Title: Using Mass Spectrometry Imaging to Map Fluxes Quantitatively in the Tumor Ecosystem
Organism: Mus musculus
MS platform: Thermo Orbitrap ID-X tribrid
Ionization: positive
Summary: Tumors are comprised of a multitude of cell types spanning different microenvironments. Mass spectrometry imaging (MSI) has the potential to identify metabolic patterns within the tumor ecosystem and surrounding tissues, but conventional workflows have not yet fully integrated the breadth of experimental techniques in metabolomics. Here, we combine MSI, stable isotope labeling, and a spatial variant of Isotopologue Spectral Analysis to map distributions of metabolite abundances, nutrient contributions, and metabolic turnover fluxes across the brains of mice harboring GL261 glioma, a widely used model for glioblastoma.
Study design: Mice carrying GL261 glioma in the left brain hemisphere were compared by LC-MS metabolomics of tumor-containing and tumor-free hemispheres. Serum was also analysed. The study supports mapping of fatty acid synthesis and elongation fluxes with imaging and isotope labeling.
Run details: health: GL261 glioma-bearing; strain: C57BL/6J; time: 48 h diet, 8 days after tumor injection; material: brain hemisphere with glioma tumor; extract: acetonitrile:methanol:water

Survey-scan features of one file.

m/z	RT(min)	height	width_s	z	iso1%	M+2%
242.907	8.00	4.9e3	17	-	-	-
589.010	8.00	4.7e3	8	-	-	-
305.048	8.00	4.4e3	8	-	-	-
115.123	8.00	3.7e3	65	-	-	-
154.086	8.00	3.6e3	39	-	-	-
222.149	8.00	2.7e3	21	-	-	-
744.083	8.03	2.9e4	12	1	22	-
198.953	8.03	1.4e4	29	-	-	-
621.319	8.03	9.1e3	15	-	-	-
205.118	8.03	9.1e3	10	-	-	-
828.090	8.03	7.8e3	27	-	-	-
484.277	8.03	7.5e3	14	-	-	-
766.064	8.03	7.0e3	10	-	-	-
250.051	8.03	6.8e3	39	-	-	-
178.059	8.03	4.6e3	23	-	-	-
228.196	8.03	3.2e3	19	-	-	-
259.042	8.07	3.4e4	12	-	-	-
709.935	8.07	1.8e4	29	-	-	-
121.966	8.07	1.6e4	14	-	-	-
238.038	8.07	1.5e4	10	-	-	-
116.143	8.07	1.2e4	12	-	-	-
621.194	8.07	9.1e3	19	2	72	-
192.050	8.07	8.3e3	10	-	-	-
827.922	8.07	7.9e3	15	3	126	-
107.060	8.07	4.6e3	69	-	-	-
95.060	8.10	1.7e4	17	-	-	-
709.792	8.10	1.4e4	29	-	-	-
710.364	8.10	7.8e3	23	-	-	-
395.087	8.10	5.4e3	8	-	-	-
84.081	8.10	3.6e3	17	-	-	-
78.009	8.10	2.4e3	8	-	-	-
212.092	8.13	4.3e4	14	-	-	-
148.058	8.13	3.9e4	10	-	-	-
84.044	8.13	2.9e4	8	-	-	-
305.093	8.13	2.5e4	8	-	-	-
349.062	8.13	1.8e4	8	-	-	-
230.964	8.13	1.4e4	10	-	-	-
286.960	8.13	1.1e4	8	-	-	-
269.077	8.13	1.1e4	8	-	-	-
102.055	8.13	1.0e4	12	-	-	-
264.978	8.13	7.8e3	10	-	-	-
120.066	8.13	7.6e3	23	-	-	-
275.037	8.13	7.6e3	14	-	-	-
539.122	8.13	7.5e3	14	-	-	-
140.995	8.13	6.9e3	8	-	-	-
347.059	8.13	6.3e3	12	-	-	-
371.044	8.13	5.7e3	8	-	-	-
171.149	8.13	5.7e3	156	-	-	-
126.066	8.13	4.3e3	56	-	-	-
142.939	8.13	4.3e3	12	-	-	-
114.055	8.13	4.2e3	14	-	-	-
110.060	8.13	4.0e3	48	-	-	-
252.946	8.13	3.7e3	8	-	-	-
735.573	8.13	3.7e3	15	-	-	-
144.065	8.13	3.3e3	56	-	-	-
128.082	8.13	2.7e3	21	-	-	-
319.064	8.16	5.8e4	10	-	-	-
289.053	8.16	2.1e4	10	-	-	-
208.982	8.16	1.9e4	10	-	-	-
538.168	8.16	1.8e4	8	-	-	-
287.087	8.16	1.5e4	10	-	-	-
428.037	8.16	1.2e4	17	-	-	-
327.071	8.16	1.0e4	8	-	-	-
404.026	8.16	1.0e4	8	-	-	-
408.162	8.16	9.9e3	10	-	-	-
121.086	8.16	9.3e3	10	-	-	-
279.686	8.16	8.6e3	14	2	29	-
132.102	8.16	8.5e3	15	-	-	-
131.118	8.16	8.2e3	19	-	-	-
241.082	8.16	7.7e3	8	-	-	-
350.156	8.16	6.8e3	8	-	-	-
828.423	8.16	5.5e3	25	-	-	-
126.055	8.16	5.4e3	44	-	-	-
106.053	8.16	5.3e3	27	-	-	-
88.039	8.16	4.0e3	10	-	-	-
427.378	8.16	3.1e3	27	-	-	-
635.141	8.19	2.7e4	8	-	-	-
669.079	8.19	2.2e4	10	-	-	-
279.071	8.19	1.4e4	8	-	-	-
259.092	8.19	1.3e4	8	-	-	-
444.032	8.19	1.2e4	10	-	-	-
377.069	8.19	1.1e4	8	-	-	-
671.075	8.19	1.1e4	10	-	-	-
87.044	8.19	9.5e3	10	-	-	-
750.095	8.19	8.9e3	23	-	-	-
262.140	8.19	7.4e3	8	-	-	-
86.060	8.19	6.1e3	10	-	-	-
89.115	8.19	5.6e3	14	-	-	-
191.091	8.19	5.1e3	113	-	-	-
91.054	8.19	4.4e3	10	-	-	-
185.077	8.19	3.7e3	15	-	-	-
301.053	8.19	3.4e3	10	-	-	-
307.083	8.23	3.5e4	12	-	-	-
220.935	8.23	2.5e4	8	-	-	-
276.931	8.23	1.8e4	10	-	-	-
314.915	8.23	9.5e3	12	-	-	-
590.090	8.23	8.8e3	10	-	-	-
362.964	8.23	7.4e3	12	-	-	-
307.585	8.23	6.4e3	10	-	-	-
354.908	8.23	5.6e3	27	-	-	-
258.920	8.26	1.0e4	12	-	-	-
284.053	8.26	7.6e3	13	-	-	-
236.934	8.26	7.2e3	50	-	-	-
681.860	8.26	5.7e3	17	-	-	-
88.076	8.26	4.6e3	15	-	-	-
136.062	8.29	2.2e4	21	-	-	-
249.072	8.29	1.8e4	10	-	-	-
245.077	8.29	1.5e4	10	-	-	-
158.154	8.29	1.3e4	11	-	-	-
121.966	8.29	1.3e4	10	-	-	-
116.143	8.29	1.0e4	13	-	-	-
87.044	8.29	8.1e3	11	-	-	-
100.076	8.29	6.9e3	17	-	-	-
132.102	8.29	6.9e3	32	-	-	-
106.052	8.29	5.6e3	10	-	-	-
113.107	8.29	5.6e3	50	-	-	-
100.112	8.29	4.1e3	13	-	-	-
731.606	8.29	3.5e3	19	-	-	-
158.958	8.32	3.3e4	8	-	-	-
374.905	8.32	1.3e4	42	-	-	-
393.907	8.32	1.1e4	143	-	-	-
121.086	8.32	1.0e4	19	-	-	-
114.091	8.32	9.2e3	29	-	-	-
104.107	8.32	8.6e3	11	-	-	-
392.915	8.32	8.2e3	23	-	-	-
199.987	8.32	8.1e3	32	-	-	-
89.115	8.32	5.9e3	11	-	-	-
139.018	8.32	5.3e3	19	-	-	-
97.991	8.32	5.1e3	21	-	-	-
259.975	8.32	4.2e3	19	-	-	-
258.978	8.32	3.6e3	36	-	-	-
193.143	8.32	3.1e3	27	-	-	-
273.917	8.32	3.1e3	21	-	-	-
154.061	8.32	2.4e3	23	-	-	-
239.967	8.35	1.2e4	34	-	-	-
115.087	8.35	8.1e3	17	-	-	-
566.846	8.35	5.6e3	32	-	-	-
112.076	8.35	2.5e3	19	-	-	-
704.863	8.39	5.1e4	40	1	7	7
138.091	8.39	1.7e4	19	-	-	-
275.988	8.39	1.3e4	52	-	-	-
255.945	8.39	8.8e3	139	-	-	-
299.004	8.39	7.7e3	40	-	-	-
118.065	8.39	4.9e3	32	-	-	-
257.978	8.42	3.3e4	42	-	-	-
880.827	8.42	1.9e4	23	-	-	-
98.983	8.42	1.6e4	29	-	-	-
550.868	8.42	1.0e4	40	-	-	-
528.886	8.42	7.0e3	9	-	-	-
157.028	8.42	6.4e3	48	-	-	-
123.100	8.42	6.3e3	11	-	-	-
113.071	8.42	4.5e3	13	-	-	-
317.015	8.42	4.2e3	25	-	-	-
116.002	8.42	4.2e3	33	-	-	-
141.051	8.42	4.1e3	46	-	-	-
88.233	8.42	3.5e3	40	-	-	-
241.964	8.42	2.7e3	13	-	-	-
629.839	8.42	2.6e3	17	-	-	-
79.041	8.45	2.4e4	27	-	-	-
193.995	8.45	1.4e4	42	-	-	-
280.994	8.45	5.6e3	21	-	-	-
89.115	8.45	5.3e3	11	-	-	-
139.123	8.45	4.3e3	33	-	-	-
405.847	8.45	2.7e3	23	-	-	-
273.955	8.48	6.8e3	284	-	-	-
176.962	8.48	6.4e3	21	-	-	-
103.075	8.48	6.1e3	9	-	-	-
456.909	8.48	4.2e3	31	-	-	-
97.005	8.48	3.4e3	31	-	-	-
236.950	8.48	2.4e3	33	-	-	-
198.149	8.48	2.2e3	23	-	-	-
176.966	8.51	2.4e4	53	-	-	-
116.143	8.51	8.5e3	15	-	-	-
390.882	8.51	6.7e3	40	-	-	-
89.060	8.51	5.7e3	13	-	-	-
199.180	8.51	5.2e3	82	-	-	-
202.968	8.51	3.6e3	32	-	-	-
80.049	8.54	2.0e4	17	-	-	-
619.996	8.54	2.0e4	11	-	-	-
215.016	8.54	1.8e4	11	-	-	-
170.092	8.54	1.3e4	19	-	-	-
83.060	8.54	1.3e4	25	-	-	-
86.060	8.54	6.0e3	11	-	-	-
139.018	8.54	5.3e3	33	-	-	-
210.061	8.54	4.8e3	13	-	-	-
795.960	8.54	4.2e3	8	-	-	-
129.018	8.54	3.0e3	9	-	-	-
88.111	8.58	4.1e4	31	-	-	-
606.085	8.58	1.2e4	9	-	-	-
289.981	8.58	6.8e3	8	-	-	-
250.038	8.58	6.5e3	19	-	-	-
528.887	8.58	6.2e3	25	-	-	-
155.070	8.58	3.9e3	13	-	-	-
726.845	8.61	1.9e4	79	-	-	-
87.044	8.61	9.7e3	21	-	-	-
113.107	8.61	7.5e3	17	-	-	-
131.118	8.61	6.3e3	25	-	-	-
714.472	8.61	3.8e3	8	-	-	-
149.023	8.61	3.2e3	34	-	-	-
134.012	8.61	2.8e3	23	-	-	-
592.824	8.61	2.4e3	17	-	-	-
138.091	8.64	1.5e4	10	-	-	-
121.966	8.64	1.3e4	11	-	-	-
89.060	8.64	5.7e3	29	-	-	-
88.076	8.67	4.0e3	21	-	-	-
84.081	8.67	2.2e3	13	-	-	-
167.154	8.67	2.2e3	23	-	-	-
394.892	8.70	4.5e4	278	-	-	-
550.881	8.70	4.4e4	284	-	-	-
728.809	8.70	2.6e4	71	-	-	-
158.154	8.70	1.2e4	21	-	-	-
121.086	8.70	1.1e4	33	-	-	-
258.663	8.70	5.8e3	19	-	-	-
124.087	8.70	5.5e3	52	-	-	-
306.075	8.70	4.6e3	8	-	-	-
133.063	8.70	4.2e3	48	-	-	-
106.052	8.70	3.9e3	23	-	-	-
536.885	8.70	3.9e3	31	-	-	-
214.099	8.70	3.2e3	27	-	-	-
138.066	8.70	2.3e3	23	-	-	-
552.845	8.74	5.5e4	168	-	-	-
411.918	8.74	1.7e4	46	-	-	-
130.159	8.74	1.6e4	25	-	-	-
145.134	8.74	1.3e4	25	-	-	-
93.045	8.74	9.5e3	21	-	-	-
89.115	8.74	6.9e3	13	-	-	-
100.076	8.74	6.9e3	15	-	-	-
103.075	8.74	6.7e3	17	-	-	-
116.143	8.74	6.4e3	10	-	-	-
245.027	8.74	6.2e3	10	-	-	-
530.904	8.74	5.8e3	32	-	-	-
529.903	8.74	5.7e3	42	-	-	-
414.863	8.74	5.2e3	44	-	-	-
123.080	8.74	5.1e3	32	-	-	-
406.145	8.74	4.9e3	12	-	-	-
190.067	8.74	3.4e3	12	-	-	-
131.118	8.77	7.3e3	12	-	-	-
115.087	8.77	7.2e3	23	-	-	-
72.081	8.77	5.5e3	83	-	-	-
100.112	8.77	4.4e3	50	-	-	-
154.086	8.77	2.5e3	14	-	-	-
74.096	8.80	1.9e4	35	-	-	-
144.980	8.80	1.4e4	88	-	-	-
692.932	8.80	4.7e3	8	-	-	-
90.021	8.80	3.5e3	19	-	-	-
394.883	8.80	3.2e3	42	-	-	-
184.073	8.83	1.4e4	15	-	-	-
121.966	8.83	1.3e4	14	-	-	-
145.134	8.83	1.2e4	8	-	-	-
322.993	8.83	1.0e4	10	-	-	-
516.967	8.83	8.9e3	12	-	-	-
158.154	8.83	8.3e3	36	-	-	-
206.152	8.83	8.3e3	15	2	43	-
103.131	8.83	5.1e3	17	-	-	-
128.082	8.83	2.9e3	25	-	-	-
118.123	8.83	2.8e3	36	-	-	-
91.029	8.86	6.0e4	19	-	-	-
104.106	8.86	2.3e4	8	-	-	-
112.050	8.86	1.1e4	29	-	-	-
93.045	8.86	1.0e4	10	-	-	-
139.123	8.86	7.7e3	21	-	-	-
113.107	8.86	7.5e3	8	-	-	-
123.080	8.86	6.1e3	33	-	-	-
157.080	8.86	5.8e3	29	-	-	-
527.034	8.86	4.3e3	8	-	-	-
132.065	8.86	4.0e3	36	-	-	-
111.080	8.86	3.0e3	14	-	-	-
193.143	8.86	2.7e3	15	-	-	-
136.062	8.90	2.4e4	40	-	-	-
130.159	8.90	1.5e4	12	-	-	-
83.060	8.90	1.4e4	15	-	-	-
341.003	8.90	8.5e3	14	-	-	-
188.070	8.90	6.2e3	50	-	-	-
132.102	8.90	5.6e3	54	-	-	-
276.196	8.90	3.6e3	17	-	-	-
240.142	8.90	3.2e3	33	-	-	-
120.081	8.90	3.1e3	23	-	-	-
97.065	8.90	2.3e3	12	-	-	-
260.197	8.93	1.7e4	12	-	-	-
87.044	8.93	7.2e3	25	-	-	-
134.118	8.93	4.2e3	15	-	-	-
353.003	8.96	9.2e3	12	-	-	-
486.064	8.96	7.5e3	11	-	-	-
111.092	8.96	4.8e3	54	-	-	-
101.107	8.96	2.5e3	15	-	-	-
640.046	8.99	3.6e4	11	1	19	-
266.967	8.99	3.2e4	11	-	-	-
442.931	8.99	1.9e4	11	-	-	-
816.010	8.99	8.1e3	8	-	-	-
95.060	8.99	7.8e3	23	-	-	-
139.123	8.99	7.5e3	27	-	-	-
131.118	8.99	6.8e3	10	-	-	-
618.895	8.99	5.8e3	8	-	-	-
714.809	8.99	5.2e3	15	-	-	-
173.477	9.02	2.0e4	11	-	-	-
90.091	9.02	1.4e4	40	-	-	-
93.045	9.02	8.2e3	15	-	-	-
614.773	9.02	7.4e3	31	-	-	-
106.052	9.02	6.6e3	29	-	-	-
340.019	9.02	5.0e3	8	-	-	-
104.101	9.06	1.4e4	15	-	-	-
104.113	9.06	8.3e3	21	-	-	-
100.076	9.06	6.9e3	25	-	-	-
116.071	9.06	6.9e3	17	-	-	-
89.060	9.06	6.3e3	23	-	-	-
104.080	9.06	6.2e3	15	-	-	-
206.154	9.06	4.6e3	85	-	-	-
104.138	9.06	4.0e3	17	-	-	-
105.104	9.09	3.1e4	9	-	-	-
104.115	9.09	1.2e4	8	-	-	-
104.099	9.09	1.2e4	11	-	-	-
405.010	9.09	7.8e3	8	-	-	-
104.132	9.09	6.4e3	15	-	-	-
130.086	9.09	4.6e3	11	-	-	-
101.071	9.09	2.8e3	27	-	-	-
98.060	9.09	2.7e3	21	-	-	-
173.478	9.12	3.1e4	11	-	-	-
598.068	9.12	7.0e3	13	-	-	-
104.082	9.12	5.4e3	19	-	-	-
104.092	9.12	5.0e3	15	-	-	-
104.116	9.12	4.9e3	11	-	-	-
104.120	9.12	4.8e3	17	-	-	-
104.425	9.12	4.3e3	15	-	-	-
193.143	9.12	3.8e3	17	-	-	-
222.149	9.12	3.0e3	44	-	-	-
203.082	9.12	2.6e3	33	-	-	-
83.060	9.15	1.3e4	13	-	-	-
93.040	9.15	9.6e3	8	-	-	-
86.096	9.15	7.8e3	27	-	-	-
103.075	9.15	6.8e3	65	-	-	-
104.122	9.15	5.4e3	13	-	-	-
779.425	9.15	4.4e3	21	-	-	-
104.089	9.15	4.3e3	11	-	-	-
90.055	9.15	4.2e3	48	-	-	-
84.081	9.15	3.3e3	44	-	-	-
123.040	9.15	2.7e3	25	-	-	-
121.966	9.18	1.4e4	21	-	-	-
88.076	9.18	7.8e3	11	-	-	-
74.060	9.18	3.7e3	71	-	-	-
173.476	9.21	2.4e4	10	-	-	-
523.998	9.21	1.7e4	13	-	-	-
194.084	9.21	1.4e4	8	-	-	-
112.050	9.21	1.0e4	17	-	-	-
147.076	9.21	8.3e3	29	-	-	-
157.080	9.21	8.2e3	38	-	-	-
104.114	9.21	8.1e3	19	-	-	-
113.071	9.21	4.7e3	19	-	-	-
120.066	9.21	3.3e3	48	-	-	-
341.003	9.25	2.6e4	10	-	-	-
80.049	9.25	1.7e4	17	-	-	-
131.118	9.25	1.4e4	15	-	-	-
114.091	9.25	1.2e4	17	-	-	-
109.076	9.25	1.1e4	11	-	-	-
95.060	9.25	9.4e3	13	-	-	-
770.765	9.25	6.5e3	73	-	-	-
86.060	9.25	6.1e3	11	-	-	-
203.139	9.25	5.2e3	8	-	-	-
97.991	9.25	5.2e3	27	-	-	-
166.086	9.25	4.3e3	89	-	-	-
127.087	9.25	2.5e3	17	-	-	-
91.029	9.28	5.4e4	29	-	-	-
110.071	9.28	4.4e4	43	-	-	-
88.112	9.28	4.1e4	60	-	-	-
164.128	9.28	1.0e4	8	-	-	-
93.045	9.28	1.0e4	10	-	-	-
126.102	9.28	9.6e3	11	-	-	-
100.076	9.28	6.7e3	10	-	-	-
113.107	9.28	6.5e3	19	-	-	-
84.044	9.28	5.3e3	19	-	-	-
99.055	9.28	5.1e3	34	-	-	-
92.036	9.31	4.8e4	10	-	-	-
105.045	9.31	1.3e4	15	-	-	-
530.903	9.31	3.1e3	25	-	-	-
352.928	9.34	4.9e4	41	-	-	-
265.112	9.34	5.3e3	29	-	-	-
157.028	9.34	5.2e3	13	-	-	-
170.092	9.34	5.0e3	58	-	-	-
528.887	9.34	3.7e3	15	-	-	-
220.932	9.34	2.5e3	13	-	-	-
133.063	9.34	2.3e3	45	-	-	-
212.092	9.37	5.1e4	21	-	-	-
236.934	9.37	7.2e3	27	-	-	-
112.050	9.37	7.1e3	8	-	-	-
132.076	9.37	3.1e3	8	-	-	-
89.060	9.41	5.4e3	17	-	-	-
97.991	9.41	5.0e3	45	-	-	-
144.065	9.41	3.2e3	50	-	-	-
154.086	9.41	2.6e3	23	-	-	-
126.103	9.44	1.1e4	16	-	-	-
214.099	9.44	2.7e3	19	-	-	-
134.012	9.44	2.7e3	41	-	-	-
154.061	9.44	2.5e3	70	-	-	-
80.024	9.44	2.5e3	62	-	-	-
175.144	9.47	1.0e4	14	-	-	-
116.143	9.47	5.7e3	17	-	-	-
139.018	9.47	3.8e3	10	-	-	-
280.993	9.47	3.0e3	133	-	-	-
124.076	9.47	2.8e3	41	-	-	-
155.070	9.47	2.4e3	12	-	-	-
95.060	9.50	6.3e3	16	-	-	-
